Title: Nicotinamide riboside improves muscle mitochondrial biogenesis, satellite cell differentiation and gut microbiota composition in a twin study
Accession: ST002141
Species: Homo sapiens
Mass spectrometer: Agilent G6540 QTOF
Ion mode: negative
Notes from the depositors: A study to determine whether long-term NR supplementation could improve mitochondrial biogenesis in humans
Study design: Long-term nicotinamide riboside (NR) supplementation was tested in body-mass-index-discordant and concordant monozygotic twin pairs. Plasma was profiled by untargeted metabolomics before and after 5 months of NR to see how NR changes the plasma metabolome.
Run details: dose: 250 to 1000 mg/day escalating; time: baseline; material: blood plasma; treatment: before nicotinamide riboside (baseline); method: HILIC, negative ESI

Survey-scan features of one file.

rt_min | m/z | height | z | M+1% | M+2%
2.51 | 199.038 | 2.1e3 | - | - | -
2.51 | 374.991 | 1.4e3 | - | - | -
2.52 | 268.987 | 1.6e3 | - | - | -
2.55 | 228.038 | 1.6e3 | - | - | -
2.59 | 218.989 | 1.3e3 | - | - | -
2.71 | 268.987 | 1.3e3 | - | - | -
2.78 | 314.991 | 1.4e3 | - | - | -
2.79 | 464.997 | 1.4e3 | - | - | -
2.93 | 356.994 | 1.5e3 | - | - | -
3.00 | 418.993 | 1.4e3 | - | - | -
3.02 | 308.998 | 1.5e3 | - | - | -
3.04 | 358.995 | 1.4e3 | - | - | -
3.09 | 326.992 | 1.4e3 | - | - | -
3.16 | 196.947 | 1.5e3 | - | - | -
3.17 | 548.767 | 2.9e3 | - | - | -
3.17 | 382.843 | 1.4e3 | - | - | -
3.17 | 718.687 | 1.4e3 | - | - | -
3.18 | 800.649 | 2.3e3 | 1 | 33 | 88
3.18 | 464.805 | 2.1e3 | - | - | -
3.18 | 884.611 | 1.9e3 | - | - | -
3.18 | 886.609 | 1.9e3 | 1 | 24 | 29
3.18 | 968.573 | 1.7e3 | - | - | -
3.18 | 970.573 | 1.6e3 | - | - | -
3.19 | 380.844 | 3.0e3 | - | - | -
3.19 | 716.688 | 2.5e3 | - | - | -
3.19 | 632.728 | 2.1e3 | 1 | 17 | 52
3.20 | 296.883 | 4.7e3 | - | - | -
3.20 | 1138.495 | 1.4e3 | 1 | 46 | 41
3.20 | 550.764 | 1.3e3 | - | - | -
3.22 | 128.960 | 2.6e4 | 1 | 2 | 9
3.22 | 212.921 | 2.0e3 | - | - | -
3.25 | 118.931 | 1.9e3 | - | - | -
3.26 | 358.995 | 1.3e3 | - | - | -
3.27 | 1004.083 | 2.2e3 | - | - | -
3.28 | 108.902 | 6.2e3 | - | - | -
3.28 | 1002.083 | 1.7e3 | - | - | -
3.36 | 955.973 | 1.4e3 | 1 | 44 | 45
3.37 | 110.899 | 4.4e3 | - | - | -
3.37 | 332.694 | 1.4e3 | - | - | -
3.37 | 438.997 | 1.4e3 | - | - | -
3.37 | 416.997 | 1.4e3 | - | - | -
3.37 | 302.990 | 1.3e3 | - | - | -
3.38 | 92.928 | 2.6e3 | - | - | -
3.38 | 332.698 | 1.6e3 | - | - | -
3.38 | 1004.078 | 1.4e3 | - | - | -
3.38 | 679.002 | 1.3e3 | - | - | -
3.39 | 490.998 | 1.3e3 | - | - | -
3.39 | 414.998 | 1.3e3 | - | - | -
3.40 | 94.925 | 2.5e3 | - | - | -
3.40 | 384.994 | 1.5e3 | - | - | -
3.40 | 386.991 | 1.3e3 | - | - | -
3.40 | 258.764 | 1.3e3 | - | - | -
3.40 | 332.996 | 1.3e3 | - | - | -
3.40 | 505.000 | 1.3e3 | - | - | -
3.41 | 134.866 | 1.8e3 | - | - | -
3.41 | 268.988 | 1.3e3 | - | - | -
3.41 | 524.995 | 1.3e3 | - | - | -
3.44 | 132.868 | 1.4e3 | - | - | -
3.46 | 418.996 | 1.5e3 | - | - | -
3.47 | 440.997 | 1.5e3 | - | - | -
3.48 | 358.995 | 1.6e3 | - | - | -
3.48 | 502.996 | 1.4e3 | - | - | -
3.50 | 408.994 | 1.7e3 | - | - | -
3.54 | 424.990 | 1.3e3 | - | - | -
3.55 | 308.998 | 1.5e3 | - | - | -
3.58 | 218.989 | 1.3e3 | - | - | -
3.59 | 458.992 | 1.4e3 | - | - | -
3.61 | 456.994 | 1.3e3 | - | - | -
3.63 | 376.991 | 1.3e3 | - | - | -
3.65 | 318.987 | 1.4e3 | - | - | -
3.65 | 294.986 | 1.3e3 | - | - | -
3.66 | 400.993 | 1.4e3 | - | - | -
3.68 | 324.993 | 1.6e3 | - | - | -
3.70 | 356.995 | 1.3e3 | - | - | -
3.71 | 244.988 | 1.5e3 | - | - | -
3.72 | 243.063 | 2.6e3 | - | - | -
3.73 | 422.999 | 1.4e3 | - | - | -
3.74 | 250.995 | 1.3e3 | - | - | -
3.78 | 540.995 | 1.3e3 | - | - | -
3.79 | 500.993 | 1.4e3 | - | - | -
3.86 | 162.983 | 1.7e3 | - | - | -
3.86 | 244.989 | 1.5e3 | - | - | -
3.86 | 474.989 | 1.3e3 | - | - | -
3.89 | 294.983 | 1.3e3 | - | - | -
3.90 | 356.996 | 1.5e3 | - | - | -
3.90 | 368.989 | 1.4e3 | - | - | -
3.90 | 144.992 | 1.3e3 | - | - | -
3.91 | 326.991 | 1.7e3 | - | - | -
3.91 | 350.993 | 1.4e3 | - | - | -
3.97 | 374.992 | 1.5e3 | - | - | -
3.98 | 470.994 | 1.4e3 | - | - | -
3.98 | 544.996 | 1.3e3 | - | - | -
3.98 | 514.998 | 1.3e3 | - | - | -
4.00 | 68.996 | 3.8e3 | - | - | -
4.00 | 194.989 | 1.7e3 | - | - | -
4.05 | 350.993 | 1.6e3 | - | - | -
4.05 | 967.004 | 1.5e3 | - | - | -
4.10 | 406.995 | 1.3e3 | - | - | -
4.11 | 470.999 | 1.4e3 | - | - | -
4.12 | 390.999 | 1.4e3 | - | - | -
4.13 | 276.993 | 1.7e3 | - | - | -
4.13 | 466.999 | 1.3e3 | - | - | -
4.15 | 490.995 | 1.5e3 | - | - | -
4.16 | 294.986 | 1.4e3 | - | - | -
4.18 | 966.001 | 4.3e3 | - | - | -
4.19 | 264.993 | 1.9e3 | - | - | -
4.20 | 314.991 | 1.4e3 | - | - | -
4.21 | 384.994 | 1.3e3 | - | - | -
4.22 | 376.990 | 1.7e3 | - | - | -
4.22 | 203.083 | 1.3e3 | - | - | -
4.23 | 326.990 | 1.5e3 | - | - | -
4.29 | 91.004 | 8.2e3 | - | - | -
4.39 | 430.996 | 1.3e3 | - | - | -
4.42 | 259.002 | 1.5e3 | - | - | -
4.46 | 128.036 | 2.7e3 | - | - | -
4.48 | 370.995 | 1.3e3 | - | - | -
4.55 | 244.987 | 1.7e3 | - | - | -
4.58 | 792.859 | 2.5e3 | - | - | -
4.60 | 316.948 | 9.1e3 | - | - | -
4.60 | 180.973 | 6.8e3 | - | - | -
4.61 | 112.986 | 4.8e4 | 1 | 2 | 1
4.61 | 248.961 | 1.2e4 | 1 | 6 | -
4.61 | 384.936 | 6.2e3 | - | - | -
4.62 | 452.923 | 5.4e3 | 1 | 12 | -
4.66 | 520.911 | 4.9e3 | - | - | -
4.66 | 1200.788 | 1.4e3 | 1 | 26 | -
4.67 | 1064.808 | 2.0e3 | - | - | -
4.67 | 996.821 | 1.6e3 | - | - | -
4.67 | 1030.817 | 1.3e3 | - | - | -
4.68 | 656.885 | 2.9e3 | 1 | 17 | -
4.68 | 724.872 | 2.5e3 | 1 | 21 | -
4.68 | 860.847 | 2.3e3 | - | - | -
4.68 | 1132.797 | 1.7e3 | - | - | -
4.69 | 928.835 | 1.8e3 | - | - | -
4.70 | 588.898 | 5.1e3 | - | - | -
4.79 | 244.987 | 1.4e3 | - | - | -
4.94 | 167.021 | 1.3e4 | 1 | 6 | -
4.94 | 335.050 | 9.0e3 | - | - | -
4.94 | 357.031 | 3.8e3 | - | - | -
4.94 | 281.014 | 1.6e3 | - | - | -
4.94 | 400.993 | 1.5e3 | - | - | -
4.94 | 235.008 | 1.4e3 | - | - | -
5.02 | 248.961 | 4.8e3 | - | - | -
5.03 | 230.988 | 1.5e3 | - | - | -
5.03 | 376.990 | 1.5e3 | - | - | -
5.03 | 294.984 | 1.3e3 | - | - | -
5.03 | 293.049 | 1.3e3 | - | - | -
5.19 | 440.997 | 1.3e3 | - | - | -
5.21 | 217.031 | 3.6e3 | - | - | -
5.23 | 218.989 | 1.4e3 | - | - | -
5.24 | 162.983 | 2.0e3 | - | - | -
5.25 | 367.106 | 4.5e3 | - | - | -
5.25 | 326.991 | 1.7e3 | - | - | -
5.27 | 358.996 | 1.4e3 | - | - | -
5.28 | 216.038 | 1.3e3 | - | - | -
5.29 | 180.060 | 2.2e3 | - | - | -
5.29 | 391.001 | 1.7e3 | - | - | -
5.30 | 225.062 | 1.3e4 | 1 | 11 | -
5.31 | 215.033 | 1.5e4 | - | - | -
5.31 | 143.035 | 1.3e3 | - | - | -
5.32 | 293.049 | 2.5e4 | 1 | 10 | 3
5.32 | 179.056 | 2.4e4 | - | - | -
5.32 | 308.998 | 1.4e3 | - | - | -
5.32 | 294.985 | 1.4e3 | - | - | -
5.33 | 89.024 | 4.3e3 | - | - | -
5.33 | 244.987 | 2.0e3 | - | - | -
5.34 | 112.986 | 4.8e4 | - | - | -
5.34 | 276.994 | 1.7e3 | - | - | -
5.35 | 356.998 | 1.4e3 | - | - | -
5.36 | 276.991 | 1.5e3 | - | - | -
5.37 | 264.073 | 1.9e3 | - | - | -
5.37 | 113.989 | 1.5e3 | - | - | -
5.37 | 71.014 | 1.4e3 | - | - | -
5.38 | 408.994 | 1.3e3 | - | - | -
5.39 | 226.996 | 1.4e3 | - | - | -
5.40 | 119.035 | 3.1e3 | - | - | -
5.41 | 374.992 | 1.3e3 | - | - | -
5.43 | 194.989 | 2.2e3 | - | - | -
5.43 | 113.025 | 1.6e3 | - | - | -
5.43 | 84.009 | 1.5e3 | - | - | -
5.43 | 344.984 | 1.4e3 | - | - | -
5.43 | 216.036 | 1.4e3 | - | - | -
5.44 | 217.030 | 6.6e3 | - | - | -
5.44 | 161.045 | 2.9e3 | - | - | -
5.44 | 144.992 | 2.8e3 | - | - | -
5.51 | 124.007 | 6.1e3 | - | - | -
5.51 | 271.004 | 2.8e3 | - | - | -
5.63 | 180.974 | 2.1e3 | - | - | -
5.63 | 316.948 | 1.3e3 | - | - | -
5.63 | 452.924 | 1.3e3 | - | - | -
5.79 | 218.989 | 1.3e3 | - | - | -
5.80 | 264.993 | 1.6e3 | - | - | -
5.94 | 118.051 | 2.8e3 | - | - | -
6.05 | 308.998 | 1.3e3 | - | - | -
6.06 | 170.991 | 1.9e3 | - | - | -
6.06 | 326.991 | 1.3e3 | - | - | -
6.25 | 276.993 | 1.6e3 | - | - | -
6.26 | 145.062 | 2.2e4 | 1 | 9 | -
6.26 | 313.114 | 3.1e3 | - | - | -
6.27 | 213.050 | 2.4e3 | - | - | -
6.31 | 231.932 | 4.0e3 | - | - | -
6.31 | 104.036 | 1.6e3 | - | - | -
6.32 | 187.942 | 1.6e3 | - | - | -
6.37 | 366.988 | 1.9e3 | - | - | -
6.40 | 691.012 | 6.5e3 | 1 | 26 | 13
6.40 | 1037.019 | 3.5e3 | 1 | 42 | 20
6.40 | 712.996 | 2.5e3 | 1 | 27 | 30
6.40 | 342.000 | 2.0e3 | - | - | -
6.40 | 689.004 | 1.8e3 | - | - | -
6.40 | 1036.017 | 1.8e3 | - | - | -
6.41 | 343.996 | 2.7e4 | 1 | 17 | 4
6.41 | 690.006 | 3.4e3 | - | - | -
6.41 | 1059.004 | 1.6e3 | 1 | 47 | 29
6.41 | 1035.018 | 1.4e3 | - | - | -
6.42 | 458.993 | 1.3e3 | - | - | -
6.44 | 138.985 | 3.3e3 | - | - | -
6.51 | 146.046 | 1.4e3 | - | - | -
6.51 | 174.089 | 1.4e3 | - | - | -
6.52 | 326.991 | 1.5e3 | - | - | -
6.54 | 374.990 | 1.4e3 | - | - | -
6.57 | 391.000 | 1.3e3 | - | - | -
6.69 | 215.067 | 1.4e3 | - | - | -
6.95 | 154.062 | 4.1e3 | - | - | -
7.11 | 173.104 | 1.8e3 | - | - | -
7.51 | 326.991 | 1.4e3 | - | - | -
7.52 | 356.993 | 1.3e3 | - | - | -
7.57 | 158.979 | 1.5e3 | - | - | -
7.65 | 347.001 | 1.9e3 | - | - | -
7.67 | 358.995 | 1.3e3 | - | - | -
7.91 | 96.960 | 8.2e3 | - | - | -
7.91 | 196.925 | 2.2e3 | - | - | -
7.92 | 194.928 | 2.3e4 | - | - | -
7.92 | 216.910 | 2.2e3 | - | - | -
8.11 | 174.956 | 3.6e3 | - | - | -
8.11 | 304.914 | 2.7e3 | - | - | -
8.11 | 434.872 | 2.2e3 | - | - | -
8.59 | 276.993 | 1.4e3 | - | - | -
8.61 | 358.996 | 1.4e3 | - | - | -
8.90 | 1033.990 | 1.3e3 | - | - | -
9.03 | 356.995 | 1.3e3 | - | - | -
9.60 | 276.993 | 1.3e3 | - | - | -
9.89 | 244.986 | 1.3e3 | - | - | -
10.21 | 244.986 | 1.4e3 | - | - | -
10.34 | 294.983 | 1.4e3 | - | - | -
10.64 | 102.976 | 1.6e3 | - | - | -
10.70 | 944.942 | 2.0e3 | - | - | -
10.76 | 994.938 | 1.9e3 | - | - | -
10.86 | 268.986 | 1.6e3 | - | - | -
10.90 | 350.991 | 1.5e3 | - | - | -
10.90 | 368.991 | 1.3e3 | - | - | -
10.90 | 314.990 | 1.3e3 | - | - | -
10.95 | 530.997 | 1.4e3 | - | - | -
10.97 | 326.990 | 1.4e3 | - | - | -
10.98 | 423.004 | 1.4e3 | - | - | -
10.99 | 396.992 | 1.6e3 | - | - | -
11.00 | 384.994 | 1.3e3 | - | - | -
11.02 | 306.997 | 1.4e3 | - | - | -
11.03 | 390.998 | 1.7e3 | - | - | -
11.03 | 340.998 | 1.4e3 | - | - | -
11.03 | 338.994 | 1.3e3 | - | - | -
11.05 | 486.998 | 1.3e3 | - | - | -
11.05 | 392.996 | 1.3e3 | - | - | -
11.06 | 504.998 | 1.4e3 | - | - | -
11.09 | 480.997 | 1.4e3 | - | - | -
11.09 | 550.993 | 1.4e3 | - | - | -
11.09 | 468.996 | 1.4e3 | - | - | -
11.09 | 406.992 | 1.3e3 | - | - | -
11.09 | 570.997 | 1.3e3 | - | - | -
11.09 | 590.997 | 1.3e3 | - | - | -
11.10 | 685.002 | 1.4e3 | - | - | -
11.12 | 244.988 | 2.3e3 | - | - | -
11.12 | 452.996 | 1.6e3 | - | - | -
11.12 | 362.992 | 1.3e3 | - | - | -
11.13 | 318.986 | 1.8e3 | - | - | -
11.13 | 268.988 | 1.8e3 | - | - | -
11.13 | 230.988 | 1.5e3 | - | - | -
11.13 | 452.992 | 1.4e3 | - | - | -
11.13 | 416.997 | 1.4e3 | - | - | -
11.14 | 448.993 | 1.5e3 | - | - | -
11.14 | 278.989 | 1.4e3 | - | - | -
11.14 | 554.998 | 1.4e3 | - | - | -
11.15 | 376.991 | 1.6e3 | - | - | -
11.15 | 388.995 | 1.5e3 | - | - | -
11.15 | 529.002 | 1.3e3 | - | - | -
11.17 | 450.990 | 1.4e3 | - | - | -
11.18 | 294.986 | 1.9e3 | - | - | -
11.18 | 350.993 | 1.8e3 | - | - | -
11.18 | 394.987 | 1.5e3 | - | - | -
11.18 | 653.001 | 1.3e3 | - | - | -
11.19 | 314.992 | 1.7e3 | - | - | -
11.19 | 258.999 | 1.4e3 | - | - | -
11.19 | 372.998 | 1.3e3 | - | - | -
11.20 | 264.993 | 2.4e3 | - | - | -
11.20 | 338.996 | 1.5e3 | - | - | -
11.20 | 396.994 | 1.4e3 | - | - | -
11.20 | 406.993 | 1.4e3 | - | - | -
11.20 | 474.998 | 1.3e3 | - | - | -
11.20 | 456.992 | 1.3e3 | - | - | -
11.22 | 602.998 | 1.5e3 | - | - | -
11.22 | 370.998 | 1.4e3 | - | - | -
11.22 | 440.995 | 1.4e3 | - | - | -
11.22 | 472.998 | 1.3e3 | - | - | -
11.23 | 256.988 | 1.4e3 | - | - | -
11.23 | 488.996 | 1.4e3 | - | - | -
11.23 | 532.997 | 1.4e3 | - | - | -
11.23 | 342.991 | 1.3e3 | - | - | -
11.24 | 422.999 | 1.7e3 | - | - | -
11.24 | 410.990 | 1.4e3 | - | - | -
11.24 | 372.992 | 1.3e3 | - | - | -
11.24 | 392.989 | 1.3e3 | - | - | -
11.25 | 612.996 | 1.5e3 | - | - | -
11.25 | 679.002 | 1.3e3 | - | - | -
11.26 | 454.997 | 1.4e3 | - | - | -
11.26 | 508.993 | 1.3e3 | - | - | -
11.27 | 478.993 | 1.3e3 | - | - | -
11.29 | 456.998 | 1.3e3 | - | - | -
11.29 | 458.991 | 1.3e3 | - | - | -
11.29 | 547.002 | 1.3e3 | - | - | -
11.30 | 324.993 | 1.7e3 | - | - | -
11.31 | 296.997 | 1.8e3 | - | - | -
11.31 | 631.000 | 1.3e3 | - | - | -
11.32 | 442.995 | 1.4e3 | - | - | -
11.32 | 514.999 | 1.3e3 | - | - | -
11.33 | 344.985 | 1.8e3 | - | - | -
11.33 | 352.992 | 1.5e3 | - | - | -
11.33 | 518.997 | 1.4e3 | - | - | -
11.34 | 470.995 | 1.6e3 | - | - | -
11.34 | 484.997 | 1.4e3 | - | - | -
11.34 | 546.996 | 1.3e3 | - | - | -
11.35 | 610.998 | 1.4e3 | - | - | -
11.35 | 472.994 | 1.4e3 | - | - | -
11.35 | 643.001 | 1.3e3 | - | - | -
11.35 | 346.995 | 1.3e3 | - | - | -
11.37 | 402.996 | 1.5e3 | - | - | -
11.38 | 438.999 | 1.3e3 | - | - | -
11.38 | 586.995 | 1.3e3 | - | - | -
11.38 | 645.000 | 1.3e3 | - | - | -
11.40 | 564.998 | 1.5e3 | - | - | -
11.40 | 599.001 | 1.4e3 | - | - | -
11.41 | 370.993 | 1.4e3 | - | - | -
11.41 | 500.995 | 1.4e3 | - | - | -
11.41 | 681.001 | 1.3e3 | - | - | -
11.41 | 368.991 | 1.3e3 | - | - | -
11.41 | 542.997 | 1.3e3 | - | - | -
11.42 | 426.990 | 1.4e3 | - | - | -
11.42 | 528.997 | 1.3e3 | - | - | -
11.42 | 410.997 | 1.3e3 | - | - | -
11.42 | 572.996 | 1.3e3 | - | - | -
11.43 | 396.993 | 1.4e3 | - | - | -
11.43 | 663.004 | 1.3e3 | - | - | -
11.43 | 334.991 | 1.3e3 | - | - | -
11.45 | 472.998 | 1.4e3 | - | - | -
11.45 | 430.994 | 1.4e3 | - | - | -
11.46 | 434.996 | 1.6e3 | - | - | -
11.46 | 524.998 | 1.4e3 | - | - | -
11.46 | 464.998 | 1.4e3 | - | - | -
11.46 | 629.000 | 1.3e3 | - | - | -
11.47 | 522.997 | 1.6e3 | - | - | -
11.47 | 550.999 | 1.3e3 | - | - | -
11.48 | 268.987 | 2.0e3 | - | - | -
11.48 | 531.004 | 1.3e3 | - | - | -
11.48 | 508.993 | 1.3e3 | - | - | -
11.48 | 515.001 | 1.3e3 | - | - | -
11.48 | 661.002 | 1.3e3 | 1 | 43 | -
11.49 | 294.986 | 2.1e3 | - | - | -
11.49 | 480.998 | 1.4e3 | - | - | -
11.49 | 500.996 | 1.4e3 | - | - | -
11.49 | 466.999 | 1.3e3 | - | - | -
11.49 | 370.996 | 1.3e3 | - | - | -
11.50 | 390.999 | 1.5e3 | - | - | -
11.50 | 468.993 | 1.4e3 | - | - | -
11.50 | 386.992 | 1.3e3 | - | - | -
11.50 | 563.000 | 1.3e3 | - | - | -
11.51 | 561.001 | 1.4e3 | - | - | -
11.51 | 438.993 | 1.4e3 | - | - | -
11.51 | 498.997 | 1.4e3 | - | - | -
11.52 | 548.999 | 1.4e3 | - | - | -
11.52 | 454.998 | 1.4e3 | - | - | -
11.52 | 596.999 | 1.3e3 | - | - | -
11.53 | 514.998 | 1.4e3 | - | - | -
11.53 | 332.998 | 1.3e3 | - | - | -
11.54 | 356.995 | 1.7e3 | - | - | -
11.54 | 420.991 | 1.3e3 | - | - | -
11.55 | 408.993 | 1.9e3 | - | - | -
11.55 | 518.997 | 1.3e3 | - | - | -
11.55 | 428.999 | 1.3e3 | - | - | -
11.56 | 400.992 | 1.7e3 | - | - | -
11.56 | 472.997 | 1.3e3 | - | - | -
11.58 | 689.002 | 1.3e3 | - | - | -
11.59 | 482.996 | 1.5e3 | - | - | -
11.59 | 256.987 | 1.4e3 | - | - | -
11.59 | 580.998 | 1.4e3 | - | - | -
11.60 | 394.992 | 1.3e3 | - | - | -
11.60 | 811.011 | 1.3e3 | - | - | -
11.61 | 406.994 | 1.4e3 | - | - | -
11.63 | 452.996 | 1.5e3 | - | - | -
11.63 | 450.994 | 1.5e3 | - | - | -
11.63 | 334.994 | 1.3e3 | - | - | -
11.66 | 490.995 | 1.5e3 | - | - | -
11.66 | 410.992 | 1.4e3 | - | - | -
